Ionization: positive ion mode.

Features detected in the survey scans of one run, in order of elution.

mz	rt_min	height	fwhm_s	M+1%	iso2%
351.178	0.33	5.1e4	9	-	-
382.270	0.33	3.3e4	9	-	-
379.221	0.33	3.2e4	9	-	-
364.357	0.33	2.9e4	9	-	-
392.358	0.33	2.8e4	9	-	-
375.999	0.33	2.8e4	9	-	-
359.184	0.33	2.8e4	9	-	-
395.168	0.33	2.5e4	9	-	-
352.392	0.33	2.2e4	9	-	-
395.186	0.33	2.0e4	9	-	-
359.280	0.33	1.7e4	4	-	-
391.341	0.34	1.2e5	9	-	-
357.147	0.34	1.2e5	9	-	-
375.199	0.34	1.2e5	9	-	-
359.204	0.34	1.1e5	9	-	-
383.277	0.34	8.9e4	9	-	-
350.186	0.34	8.0e4	9	-	-
389.214	0.34	7.6e4	9	-	-
395.276	0.34	6.0e4	9	-	-
371.277	0.34	4.8e4	9	-	-
381.012	0.34	4.3e4	9	-	-
388.392	0.34	4.1e4	9	-	-
378.198	0.34	3.3e4	9	-	-
388.200	0.34	3.1e4	9	-	-
382.810	0.34	3.0e4	9	-	-
353.169	0.34	2.7e4	9	-	-
353.154	0.34	2.5e4	9	-	-
385.365	0.34	2.5e4	9	-	-
356.136	0.34	2.1e4	9	-	-
394.257	0.34	1.9e4	9	-	-
425.287	0.37	6.6e4	10	-	-
400.377	0.37	4.8e4	10	-	-
404.311	0.37	4.3e4	10	-	-
405.006	0.37	2.9e4	10	-	-
401.304	0.37	2.8e4	10	-	-
424.068	0.37	2.5e4	10	-	-
445.276	0.37	2.4e4	10	-	-
424.654	0.37	2.2e4	10	-	-
421.257	0.37	1.9e4	10	-	-
415.088	0.37	1.7e4	9	-	-
438.631	0.37	1.3e4	4	-	-
405.334	0.39	1.0e5	10	-	-
437.214	0.39	9.0e4	10	-	-
411.272	0.39	8.5e4	10	-	-
419.261	0.39	7.0e4	10	-	-
412.950	0.39	4.9e4	10	55	-
401.153	0.39	4.2e4	10	-	-
432.382	0.39	3.8e4	10	-	-
411.431	0.39	3.4e4	10	-	-
443.277	0.39	2.7e4	10	-	-
430.391	0.39	2.7e4	10	-	-
436.750	0.39	2.3e4	10	-	-
412.325	0.39	2.2e4	10	-	-
449.215	0.39	2.0e4	10	-	-
410.472	0.39	1.8e4	10	74	-
424.488	0.39	1.7e4	6	-	-
444.299	0.39	1.6e4	4	-	-
407.225	0.40	8.6e4	10	21	-
442.651	0.40	8.1e4	10	-	-
433.257	0.40	5.5e4	10	-	-
449.271	0.40	4.5e4	10	-	-
439.039	0.40	4.4e4	10	-	-
404.327	0.40	4.2e4	10	-	-
401.251	0.40	4.0e4	10	-	-
403.358	0.40	3.7e4	10	-	-
417.128	0.40	3.0e4	10	-	-
405.911	0.40	3.0e4	10	-	-
429.280	0.40	2.8e4	10	-	-
408.341	0.40	2.8e4	10	-	-
440.206	0.40	2.3e4	10	-	-
402.394	0.40	2.0e4	10	-	-
429.065	0.40	2.0e4	10	-	-
413.228	0.41	4.2e4	10	-	-
434.363	0.41	3.7e4	10	-	-
415.786	0.41	3.3e4	10	-	-
416.324	0.41	3.2e4	10	-	-
441.172	0.41	3.2e4	10	-	-
406.353	0.41	2.8e4	10	-	-
407.187	0.41	2.7e4	10	-	-
424.796	0.41	2.6e4	10	-	-
430.263	0.41	2.6e4	10	-	-
414.875	0.41	2.2e4	10	-	-
408.420	0.41	2.1e4	10	-	-
446.316	0.41	1.6e4	8	-	-
426.399	0.41	1.5e4	6	-	-
403.231	0.42	9.1e4	10	-	-
406.249	0.42	7.6e4	10	-	-
436.414	0.42	5.4e4	10	-	-
431.261	0.42	5.1e4	10	-	-
415.303	0.42	4.2e4	10	-	-
442.767	0.42	3.5e4	10	-	-
428.674	0.42	3.3e4	10	-	-
405.352	0.42	3.2e4	10	-	-
408.961	0.42	2.8e4	10	-	-
412.729	0.42	2.7e4	10	-	-
418.663	0.42	2.6e4	10	-	-
424.282	0.42	2.4e4	10	-	-
422.345	0.42	2.4e4	9	-	-
439.142	0.42	2.1e4	9	-	-
441.804	0.42	1.9e4	10	-	-
431.127	0.42	1.7e4	6	-	-
430.431	0.42	1.6e4	9	-	-
446.121	0.42	1.5e4	9	-	-
417.783	0.42	1.5e4	6	-	-
433.345	0.42	1.3e4	6	-	-
437.127	0.42	1.3e4	7	-	-
426.306	0.42	1.3e4	4	-	-
444.336	0.43	5.5e4	10	-	-
424.451	0.43	2.6e4	10	-	-
411.211	0.43	1.9e4	10	-	-
441.411	0.43	1.8e4	10	-	-
431.181	0.43	1.8e4	10	-	-
419.126	0.43	1.7e4	10	-	-
418.637	0.43	1.7e4	10	-	-
442.280	0.43	1.6e4	10	-	-
428.955	0.44	1.1e5	10	27	-
440.653	0.44	7.4e4	10	-	-
404.910	0.44	6.8e4	10	-	-
434.384	0.44	5.9e4	10	-	-
448.296	0.44	5.7e4	10	-	-
414.372	0.44	5.3e4	10	-	-
439.339	0.44	4.5e4	10	-	-
436.255	0.44	4.3e4	10	-	-
428.991	0.44	4.3e4	10	-	-
405.209	0.44	4.1e4	10	-	-
400.960	0.44	4.1e4	10	-	-
418.283	0.44	3.4e4	10	-	-
446.405	0.44	3.3e4	10	-	-
432.941	0.44	3.2e4	10	124	-
444.960	0.44	3.1e4	10	-	-
431.910	0.44	3.1e4	10	-	-
426.342	0.44	3.0e4	10	-	-
436.944	0.44	2.9e4	10	-	-
401.214	0.44	2.7e4	10	-	-
406.908	0.44	2.7e4	10	91	-
423.218	0.44	2.5e4	10	-	-
416.640	0.44	2.5e4	10	-	-
441.246	0.44	2.3e4	10	-	-
430.849	0.44	1.3e4	6	-	-
441.786	0.44	1.3e4	9	-	-
443.184	0.46	1.0e5	10	-	-
409.329	0.46	9.7e4	10	-	-
417.857	0.46	9.4e4	10	-	-
425.303	0.46	6.9e4	10	-	-
438.379	0.46	6.8e4	10	-	-
442.326	0.46	6.3e4	10	-	-
442.961	0.46	5.7e4	10	-	-
407.351	0.46	4.7e4	10	-	-
408.384	0.46	4.6e4	10	-	-
423.308	0.46	4.3e4	10	-	-
438.432	0.46	3.1e4	10	-	-
405.314	0.46	2.8e4	10	-	-
414.306	0.46	2.8e4	10	79	-
423.236	0.46	2.7e4	10	-	-
443.239	0.46	2.6e4	10	-	-
444.316	0.46	2.5e4	10	-	-
423.383	0.46	2.5e4	10	-	-
422.772	0.46	2.5e4	10	-	-
421.367	0.46	2.3e4	10	-	-
416.352	0.46	2.3e4	10	-	-
437.399	0.46	2.3e4	10	-	-
437.856	0.46	2.2e4	9	-	-
445.853	0.46	1.8e4	10	-	-
402.881	0.46	1.8e4	10	-	-
400.997	0.46	1.6e4	5	-	-
417.407	0.46	1.5e4	10	-	-
422.362	0.46	1.4e4	7	-	-
447.848	0.47	8.9e4	10	27	-
432.280	0.47	6.7e4	10	-	-
437.341	0.47	5.5e4	10	-	-
443.312	0.47	4.8e4	10	-	-
410.400	0.47	4.3e4	10	-	-
443.140	0.47	3.5e4	10	-	-
432.886	0.47	3.1e4	10	-	-
448.174	0.47	3.0e4	10	-	-
436.307	0.47	3.0e4	10	-	-
407.845	0.47	2.4e4	10	-	-
420.389	0.47	2.4e4	10	-	-
442.192	0.47	2.2e4	10	-	-
435.419	0.47	2.2e4	10	-	-
407.009	0.47	2.0e4	10	-	-
426.285	0.47	1.9e4	9	-	-
402.895	0.47	1.9e4	9	-	-
400.162	0.47	1.8e4	5	-	-
404.958	0.47	1.8e4	10	-	-
404.382	0.47	1.3e4	7	-	-
409.271	0.48	1.2e5	10	23	-
406.683	0.48	1.1e5	10	-	-
426.988	0.48	1.0e5	10	-	-
425.399	0.48	1.0e5	10	30	-
414.431	0.48	9.5e4	10	-	-
439.202	0.48	9.2e4	10	-	-
428.700	0.48	9.1e4	10	-	-
445.342	0.48	8.7e4	10	35	-
429.261	0.48	7.8e4	10	-	-
433.330	0.48	7.8e4	10	-	-
422.398	0.48	7.2e4	10	35	-
427.044	0.48	6.8e4	10	-	-
426.430	0.48	5.4e4	10	-	-
403.321	0.48	5.3e4	10	-	-
